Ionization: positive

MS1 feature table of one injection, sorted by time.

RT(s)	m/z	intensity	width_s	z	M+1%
577	139.992	2.2e1	8	-	-
577	241.876	1.6e1	3	-	-
578	293.197	1.9e1	7	-	-
578	111.526	1.5e1	10	-	-
579	115.968	2.2e1	32	-	-
579	130.010	2.0e1	4	-	-
580	275.192	2.9e1	4	-	-
580	111.984	1.6e1	3	-	-
581	333.193	1.8e1	9	-	-
584	130.014	1.7e1	6	-	-
585	293.202	1.7e1	4	-	-
586	275.187	3.3e1	6	-	-
586	111.523	1.6e1	6	-	-
587	158.001	2.8e1	4	-	-
588	100.513	2.0e1	11	-	-
588	953.413	1.6e1	5	-	-
588	943.621	1.5e1	7	-	-
589	1179.282	2.3e1	7	-	-
590	113.968	5.0e1	13	-	-
590	130.969	4.0e1	36	-	-
590	158.003	3.2e1	4	-	-
590	139.991	2.2e1	10	-	-
590	130.011	1.8e1	17	-	-
591	953.218	1.7e1	5	-	-
592	184.982	1.6e1	4	-	-
593	183.076	3.8e1	10	-	-
593	110.022	2.5e1	39	-	-
594	186.956	4.3e1	6	-	-
596	387.168	1.7e1	3	-	-
597	141.965	4.0e1	8	-	-
598	141.960	3.8e1	9	-	-
598	139.992	2.1e1	4	-	-
599	100.513	2.5e1	24	-	-
599	111.523	2.2e1	22	-	-
600	111.980	1.8e1	5	-	-
601	460.235	3.9e1	4	-	-
603	460.247	4.4e1	7	-	-
603	437.167	1.6e1	4	-	-
604	415.188	3.9e1	5	-	-
604	158.007	3.2e1	5	-	-
